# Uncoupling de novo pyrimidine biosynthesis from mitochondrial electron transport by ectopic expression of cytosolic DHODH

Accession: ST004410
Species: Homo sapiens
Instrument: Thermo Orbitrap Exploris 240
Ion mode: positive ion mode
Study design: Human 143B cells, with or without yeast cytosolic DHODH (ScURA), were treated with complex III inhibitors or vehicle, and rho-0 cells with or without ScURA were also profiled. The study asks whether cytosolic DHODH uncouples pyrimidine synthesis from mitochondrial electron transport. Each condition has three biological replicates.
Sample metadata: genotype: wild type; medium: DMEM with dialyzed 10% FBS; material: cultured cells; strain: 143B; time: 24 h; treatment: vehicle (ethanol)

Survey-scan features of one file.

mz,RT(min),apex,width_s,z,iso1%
528.839,8.89,1.2e5,24,-,-
140.011,8.89,1.2e5,12,-,-
686.846,8.89,7.8e4,11,-,-
721.746,8.89,7.6e4,7,-,-
294.905,8.89,7.0e4,20,-,-
376.972,8.90,6.1e5,16,1,9
430.862,8.90,4.5e5,29,-,-
490.892,8.90,2.3e5,14,-,-
357.934,8.90,1.9e5,19,-,-
293.907,8.90,1.2e5,19,-,-
275.935,8.90,1.0e5,23,-,-
394.895,8.90,8.7e4,22,-,-
352.935,8.90,7.7e4,27,-,-
149.931,8.90,7.2e4,21,-,-
392.915,8.92,4.8e5,15,-,-
588.869,8.92,1.7e5,14,-,-
476.944,8.94,2.0e5,15,-,-
213.988,8.94,1.7e5,13,-,-
258.663,8.94,1.6e5,15,-,-
714.314,8.94,7.7e4,16,-,-
391.884,8.94,7.2e4,21,-,-
474.949,8.95,4.6e5,15,-,-
378.967,8.95,2.6e5,15,-,-
205.082,8.95,2.3e5,10,-,-
373.912,8.95,1.2e5,29,-,-
203.007,8.95,1.0e5,33,-,-
779.702,8.97,8.6e4,11,-,-
276.156,8.98,1.2e5,11,-,-
139.988,9.00,1.3e5,14,-,-
207.005,9.00,7.4e4,9,-,-
160.043,9.00,7.2e4,18,-,-
278.995,9.01,4.0e5,17,1,8
109.029,9.01,1.5e5,9,-,-
320.021,9.01,1.1e5,17,-,-
500.023,9.03,8.6e4,10,-,-
414.897,9.03,8.1e4,20,-,-
360.140,9.03,7.5e4,9,-,-
777.495,9.05,1.7e5,8,-,-
120.966,9.06,7.9e4,18,-,-
218.943,9.08,9.0e4,14,-,-
213.093,9.08,7.1e4,21,-,-
358.876,9.09,1.0e5,13,-,-
621.194,9.09,1.0e5,22,-,-
483.015,9.09,9.5e4,11,-,-
427.095,9.11,7.5e5,11,1,12
191.066,9.11,7.2e5,8,1,6
460.825,9.11,1.4e5,13,-,-
209.059,9.11,1.1e5,15,-,-
830.426,9.11,8.2e4,10,-,-
243.027,9.12,9.9e5,10,1,8
261.037,9.12,5.9e5,9,-,-
283.019,9.12,5.2e5,10,-,-
219.005,9.12,5.0e5,9,-,-
198.953,9.12,3.0e5,23,-,-
237.016,9.12,3.0e5,9,-,-
776.956,9.12,2.8e5,11,-,-
313.030,9.12,2.2e5,8,-,-
775.355,9.12,8.1e4,10,-,-
189.135,9.12,7.8e4,49,-,-
273.037,9.14,3.1e5,10,-,-
306.095,9.14,1.3e5,12,-,-
310.087,9.14,1.1e5,33,-,-
240.925,9.14,9.7e4,8,-,-
850.201,9.14,8.8e4,14,-,-
194.085,9.16,1.2e6,9,-,-
828.090,9.16,1.4e5,14,-,-
849.783,9.16,8.2e4,13,-,-
665.040,9.17,2.5e5,9,-,-
710.508,9.17,1.0e5,16,-,-
589.045,9.19,4.2e5,9,1,20
777.033,9.19,3.4e5,16,-,-
684.256,9.19,1.5e5,18,-,-
502.987,9.19,1.4e5,13,-,-
103.087,9.19,8.5e4,20,-,-
755.048,9.19,7.6e4,4,-,-
422.036,9.20,8.7e5,16,1,11
777.418,9.20,2.5e5,13,-,-
567.063,9.20,2.0e5,11,-,-
710.365,9.20,1.8e5,16,-,-
828.425,9.20,1.1e5,16,-,-
827.923,9.20,1.1e5,20,3,158
64.899,9.20,9.1e4,10,-,-
621.695,9.20,8.4e4,9,-,-
709.935,9.22,3.6e5,15,-,-
186.016,9.22,2.9e5,10,-,-
776.879,9.22,1.9e5,8,-,-
621.445,9.22,1.8e5,7,-,-
621.570,9.22,1.7e5,8,-,-
621.319,9.22,1.7e5,10,-,-
709.649,9.22,1.1e5,20,-,-
754.957,9.22,9.1e4,14,-,-
337.172,9.22,7.6e4,10,-,-
250.038,9.23,4.6e5,16,1,11
709.792,9.23,3.2e5,11,-,-
291.130,9.23,3.0e5,8,-,-
841.451,9.23,2.6e5,7,-,-
192.033,9.23,1.8e5,25,-,-
553.061,9.23,1.2e5,15,-,-
841.366,9.23,8.5e4,9,-,-
207.998,9.23,7.0e4,10,-,-
